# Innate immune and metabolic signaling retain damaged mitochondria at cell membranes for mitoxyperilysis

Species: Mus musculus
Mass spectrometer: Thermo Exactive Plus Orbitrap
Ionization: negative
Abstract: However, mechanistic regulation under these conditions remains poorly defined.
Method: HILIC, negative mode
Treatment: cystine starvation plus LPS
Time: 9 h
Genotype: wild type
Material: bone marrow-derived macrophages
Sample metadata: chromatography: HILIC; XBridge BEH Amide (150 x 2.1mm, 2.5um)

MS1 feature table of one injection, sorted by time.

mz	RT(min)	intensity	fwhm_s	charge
364.926	24.79	6.4e4	214	-
230.980	24.87	6.1e5	314	-
207.967	25.00	2.0e5	286	-
208.921	25.00	1.5e5	291	-
188.986	25.00	1.4e5	311	-
226.932	25.00	1.2e5	289	-
270.939	25.00	3.1e4	207	-
236.979	25.12	4.5e4	204	-
177.845	25.16	3.5e4	192	-
127.874	25.20	3.3e4	341	-
269.942	25.24	5.4e4	299	-
304.909	25.41	9.3e4	434	-
233.976	25.45	1.4e5	306	-
130.944	25.49	3.9e4	204	-
166.833	25.66	1.4e5	207	-
315.833	25.70	9.5e4	434	-
201.802	25.70	3.9e4	90	-
219.845	25.78	1.4e5	194	-
253.826	25.78	3.7e4	187	-
255.822	25.82	7.0e5	182	-
257.819	25.82	7.0e5	184	-
233.979	25.82	6.1e5	309	-
197.808	25.82	4.5e5	57	-
195.811	25.82	3.6e5	62	-
158.847	25.82	3.4e5	199	-
259.816	25.82	2.2e5	182	-
199.805	25.82	1.9e5	90	-
258.819	25.82	3.5e4	174	-
263.940	25.82	3.1e4	256	-
214.924	25.87	3.6e4	140	-
382.882	25.87	3.4e4	239	-
187.861	25.91	4.4e4	197	-
256.822	25.91	3.9e4	154	-
292.978	25.91	3.9e4	306	-
208.931	25.99	5.4e5	209	-
220.853	25.99	1.3e5	351	-
210.928	25.99	1.3e5	219	-
263.889	25.99	4.1e4	157	-
184.886	26.03	1.7e5	239	-
287.994	26.03	1.2e5	371	-
186.884	26.03	1.0e5	247	-
222.850	26.03	9.1e4	337	-
184.876	26.03	9.0e4	222	-
141.868	26.03	6.4e4	182	-
266.946	26.03	5.6e4	309	-
212.927	26.03	5.6e4	237	-
236.979	26.03	5.0e4	52	-
267.934	26.03	4.9e4	321	-
143.865	26.03	3.7e4	169	-
161.842	26.07	1.2e5	247	-
163.840	26.07	9.9e4	227	-
244.897	26.16	1.4e5	229	-
189.858	26.16	2.9e4	202	-
210.931	26.20	2.0e5	284	-
179.038	26.20	3.9e4	197	-
261.892	26.24	5.4e4	207	-
247.982	26.28	3.6e4	279	-
683.270	26.32	5.0e5	57	1
245.983	26.41	8.8e4	271	-
246.894	26.45	5.2e4	232	-
204.944	26.45	4.6e4	264	-
350.945	26.66	4.2e4	286	-
136.862	26.86	5.1e4	145	-
225.796	26.95	3.2e4	125	-
223.798	27.07	6.7e4	122	-
221.800	27.11	5.4e4	130	-
159.894	27.32	3.5e4	317	-
160.914	27.32	3.2e4	145	-
156.895	27.44	3.1e4	314	-
317.830	27.49	6.3e4	442	-
162.893	27.49	5.2e4	359	-
288.898	27.49	3.3e4	311	-
160.893	27.53	3.3e4	369	-
474.964	27.86	3.1e4	222	1
332.976	27.98	5.2e4	115	1
159.845	28.03	3.3e4	272	-
134.866	28.11	7.4e4	122	-
202.029	28.15	2.9e5	152	-
176.981	28.15	1.6e5	140	-
283.028	28.19	9.8e4	147	-
410.954	28.19	5.7e4	130	-
172.994	28.19	3.1e4	120	-
156.999	28.23	1.1e5	145	-
238.989	28.40	8.6e4	145	-
217.020	28.40	6.2e4	120	1
89.024	28.44	5.4e5	1330	-
174.002	28.44	3.6e4	145	-
236.992	28.61	6.5e5	147	1
374.987	28.61	6.4e4	122	-
203.029	28.65	1.1e5	147	-
254.948	28.65	7.7e4	192	-
343.037	28.65	7.3e4	95	1
178.978	28.65	5.4e4	137	-
204.026	28.65	5.4e4	115	-
379.004	28.65	5.1e4	105	-
412.954	28.65	3.7e4	127	-
170.979	28.65	2.9e4	110	-
187.010	28.69	9.5e4	147	1
376.987	28.69	5.3e4	120	-
157.036	28.69	3.6e4	107	-
215.005	28.86	3.0e4	120	-
121.030	29.98	4.6e5	1346	-
359.015	30.78	3.5e4	269	-
192.958	31.87	6.2e4	497	-
115.004	32.04	3.6e4	38	-
232.998	32.12	4.3e4	436	-
115.004	32.29	3.1e4	10	-
174.992	32.37	1.1e5	593	-
220.996	32.50	4.2e4	396	-
202.987	32.58	4.3e4	447	-
299.006	32.71	4.0e4	530	-
82.954	32.88	3.3e4	407	-
115.004	32.96	3.7e4	50	-
103.004	33.21	1.7e5	750	-
117.056	33.21	9.7e4	524	-
115.004	33.97	3.8e4	35	-
167.837	34.27	3.0e4	167	-
115.004	34.31	3.4e4	18	-
115.003	34.60	3.1e4	10	-
115.004	35.45	4.0e4	58	-
208.935	35.99	7.8e4	584	-
115.004	36.33	4.1e4	25	-
101.024	36.67	1.7e5	889	-
115.004	36.75	3.7e4	28	-
103.999	38.14	1.3e5	797	-
133.014	38.35	6.9e5	695	-
149.009	38.35	6.9e4	511	-
115.004	38.35	5.1e4	157	-
88.988	38.61	4.9e5	747	-
118.999	38.82	3.3e4	634	-
99.009	39.03	6.7e4	849	-
115.004	40.59	4.2e4	56	-
115.004	41.22	4.0e4	40	-
118.023	41.35	3.6e4	830	-
77.013	41.64	4.2e4	710	-
105.019	41.77	6.7e4	63	-
103.015	41.81	4.0e4	25	-
132.996	41.81	3.0e4	50	-
132.030	41.85	1.3e5	35	-
91.004	41.85	6.0e4	837	-
236.105	41.90	7.4e5	7	-
221.155	41.90	5.0e5	7	-
251.096	41.90	3.4e5	10	-
90.020	41.90	3.3e5	43	-
309.171	41.90	2.8e5	10	-
88.004	41.90	2.1e5	33	-
76.988	41.90	1.8e5	23	-
220.147	41.90	1.5e5	10	-
285.207	41.90	5.0e4	20	-
327.181	41.90	4.6e4	10	-
239.129	41.90	4.2e4	10	-
130.014	41.90	3.9e4	40	-
118.015	41.90	3.2e4	20	-
114.020	41.94	3.1e5	136	-
116.035	41.94	2.2e5	23	-
100.004	41.94	1.7e5	17	-
72.009	41.94	1.4e5	25	-
112.004	41.94	7.7e4	20	-
363.221	41.94	7.2e4	12	-
215.165	41.94	5.7e4	12	-
329.233	41.94	5.7e4	10	-
71.013	41.94	5.3e4	151	-
221.082	41.94	3.3e4	10	-
74.024	41.98	6.1e5	20	-
113.036	41.98	4.8e5	15	-
96.970	41.98	4.1e5	70	-
96.009	41.98	3.6e5	25	-
84.009	41.98	3.3e5	17	-
111.020	41.98	3.3e5	15	-
99.020	41.98	2.8e5	15	-
102.020	41.98	2.6e5	15	-
185.155	41.98	2.2e5	12	-
141.031	41.98	1.0e5	15	-
241.181	41.98	9.8e4	15	-
69.009	41.98	9.0e4	17	-
227.165	41.98	7.2e4	15	-
129.031	41.98	6.6e4	20	-
115.051	41.98	6.4e4	15	-
110.025	41.98	5.9e4	17	-
229.180	41.98	5.0e4	10	-
87.020	41.98	4.8e4	17	-
143.046	41.98	4.4e4	15	-
115.015	41.98	4.4e4	15	-
83.001	41.98	3.6e4	15	-
126.020	41.98	3.6e4	17	-
100.999	41.98	3.4e4	7	-
283.191	41.98	3.3e4	12	-
117.030	41.98	3.2e4	12	-
131.046	41.98	3.1e4	12	-
86.025	42.02	6.7e5	17	-
97.041	42.02	4.2e5	15	-
95.025	42.02	4.1e5	15	-
65.014	42.02	4.0e5	12	-
92.025	42.02	3.8e5	15	-
107.025	42.02	3.0e5	15	-
125.036	42.02	3.0e5	12	-
65.998	42.02	2.7e5	12	-
122.036	42.02	2.3e5	12	-
137.036	42.02	1.5e5	15	-
313.238	42.02	1.3e5	15	-
